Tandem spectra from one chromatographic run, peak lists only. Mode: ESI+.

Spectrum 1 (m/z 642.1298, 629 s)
# MZ,Abund
639.1053,54.8
638.9277,43.0
638.7638,44.4
638.6728,67.5
621.4277,75.3
607.4045,57.2
563.3740,62.4
505.3364,74.8
491.3187,42.6
489.8290,40.2
447.2950,100.0
433.2796,61.6
431.2803,51.5
402.2594,44.8
389.2543,77.2
233.1742,40.7
117.0954,49.7

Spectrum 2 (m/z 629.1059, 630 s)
# MZ,Abund
627.4197,42.8
621.4179,67.0
563.3766,70.2
505.3380,81.3
496.3286,44.1
467.8096,41.5
467.3100,62.0
447.2931,100.0
438.2889,60.4
409.7738,35.5
409.2704,43.2
389.2547,84.2
380.2497,37.5
313.2021,44.9
175.1368,34.7
117.0948,53.5

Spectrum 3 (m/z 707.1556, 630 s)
# MZ,Abund
707.1456,100.0
692.4679,0.7
692.1315,0.7
679.4645,0.8
623.3959,0.5
621.4175,0.7
563.3726,0.6
526.3458,0.7
505.3336,0.8
497.3208,0.6
468.2989,0.7
467.3130,0.6
447.2930,1.2
439.2780,0.7
438.2900,0.8
410.2598,0.9
409.2663,0.7
391.2340,0.5
389.2517,0.8
380.2479,0.6
186.1289,0.6
175.1361,0.7
117.0947,0.7

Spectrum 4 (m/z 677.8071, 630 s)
# MZ,Abund
676.2014,13.4
675.9482,25.2
675.6922,56.6
675.4460,71.9
675.1963,100.0
674.9435,71.8
658.4399,9.9
621.4127,13.8
563.3760,16.0
540.3580,10.0
505.3368,20.3
477.3051,10.5
463.2920,11.8
453.2931,13.2
447.2948,18.9
438.2937,12.5
419.2629,12.8
409.2676,12.5
389.2491,18.4
380.2490,10.2
347.2057,10.7
233.1757,9.8
175.1353,19.4
157.1264,16.6
117.0942,28.5
115.0801,14.5
108.0889,12.4
99.0856,11.2

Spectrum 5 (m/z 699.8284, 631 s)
# MZ,Abund
697.7977,49.6
697.4615,77.6
679.4511,44.3
678.1307,47.2
677.7950,100.0
677.4593,89.7
643.7725,42.5
643.4365,41.4
555.3600,46.8
526.3372,64.6
505.3360,47.7
497.8264,44.2
497.3217,60.5
468.8009,42.1
468.2995,53.9
467.3091,48.7
449.2741,53.4
447.2929,86.5
439.7822,45.8
439.2823,74.2
438.2875,63.9
410.2595,54.7
409.2663,56.2
391.2332,49.8
389.2522,50.9
177.1172,44.1
175.1359,61.4
117.0939,68.4

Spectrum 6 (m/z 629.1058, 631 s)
# MZ,Abund
621.4218,79.6
563.3770,84.4
505.3360,71.9
467.3101,54.6
447.2928,100.0
438.7932,50.3
438.2914,51.9
409.2680,37.9
389.2536,92.1
380.2475,43.2
371.2435,42.1
331.2124,35.8
313.1996,47.0
175.1372,44.6
117.0959,54.2

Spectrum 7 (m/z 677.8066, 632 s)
# MZ,Abund
675.9462,25.0
675.6931,54.0
675.4459,88.8
675.1935,100.0
674.9443,77.1
621.4198,22.0
593.3888,15.7
563.3769,26.2
505.3347,32.1
496.3310,17.6
482.3129,16.4
477.3051,18.3
453.2926,16.0
447.2930,36.6
438.2897,17.4
419.2609,19.0
409.2682,20.4
395.2513,20.6
389.2556,38.1
233.1771,17.8
175.1344,27.3
166.1311,16.2
157.1264,25.4
157.1091,16.7
117.0959,36.8
115.0794,23.8
108.0890,19.4
87.0497,20.0

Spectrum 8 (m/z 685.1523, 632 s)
# MZ,Abund
683.4654,47.9
629.0986,54.8
563.3778,52.9
533.3482,69.2
505.3345,76.8
504.8305,62.3
504.3280,96.0
496.3322,50.2
475.3097,88.9
467.3105,79.1
463.2897,54.1
447.2943,95.2
446.7917,59.3
446.2887,88.4
438.2916,94.2
424.2761,61.9
417.2668,100.0
409.2690,95.7
405.2468,68.0
389.2525,80.7
388.2483,73.4
380.2520,69.5
359.2230,54.5
347.2061,47.8
313.2000,58.5
233.1784,50.1
175.1358,54.2
117.0949,90.0

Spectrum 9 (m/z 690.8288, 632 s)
# MZ,Abund
689.2164,49.7
688.9628,90.2
688.7161,100.0
688.4658,90.6
688.1339,27.5
687.7955,60.5
687.4601,85.5
687.1225,55.2
680.4629,20.4
679.4584,33.5
621.4203,31.9
563.3728,29.2
533.3438,22.0
505.3352,29.9
504.3257,35.8
475.3067,22.1
467.8136,19.1
447.2919,35.9
446.2859,22.1
417.2710,26.9
409.2684,32.1
405.2468,25.6
389.2523,41.7
175.1351,26.6
117.0963,28.2

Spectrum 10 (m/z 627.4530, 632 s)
# MZ,Abund
624.4276,33.7
621.4193,66.3
563.3732,78.5
506.3411,19.9
505.3362,72.6
496.8354,22.4
496.3305,27.2
467.8095,21.9
467.3118,42.3
447.2948,100.0
438.7925,31.1
438.2885,33.1
409.2699,44.4
389.2527,71.5
380.2504,37.4
371.2493,24.3
331.2087,25.8
175.1373,42.3
157.1264,24.1
117.0950,50.9

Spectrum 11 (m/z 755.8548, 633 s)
# MZ,Abund
755.8440,100.0
741.1595,0.6
711.4671,0.6
692.4665,0.7
692.1445,0.6
677.7934,0.8
677.4602,0.6
621.4178,0.6
533.3433,0.6
505.3416,0.7
504.3286,0.7
497.3239,0.7
477.3032,0.5
468.2948,0.5
461.2906,0.8
454.2850,0.6
453.2957,0.8
447.2945,0.7
446.2811,0.8
424.2751,0.5
410.2576,0.7
389.2472,0.7
157.1263,0.8
133.0907,0.6
117.0950,1.4
99.0843,1.0
87.0493,0.6
81.0361,0.6

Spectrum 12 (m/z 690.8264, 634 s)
# MZ,Abund
689.2141,44.8
688.9648,91.9
688.7173,100.0
688.4663,73.9
688.1276,37.4
687.7942,66.1
687.4602,96.9
687.1277,63.5
679.4583,25.4
637.4160,19.7
621.4197,27.4
563.3727,22.2
533.3483,17.8
505.3304,27.4
504.3301,20.9
475.3105,18.0
467.3089,15.3
463.2909,18.7
447.2933,40.5
446.2858,25.4
438.2871,19.5
389.2549,20.9
359.2232,15.5
313.2042,16.4
175.1364,19.5
117.0950,20.7

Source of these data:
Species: Mus musculus
MS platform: impact
Study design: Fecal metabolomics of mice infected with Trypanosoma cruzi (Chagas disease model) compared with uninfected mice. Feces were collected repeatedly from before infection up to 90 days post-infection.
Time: day 7 post-infection
Extract: 50% methanol
Method: LC-MS C18 positive ESI, maXis Impact
Latitude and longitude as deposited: 32.84 N, 117.26 W
Health: Chagas disease (infected)
Material: feces
Infection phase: post
Treatment: Trypanosoma cruzi infection (CL+Luc)
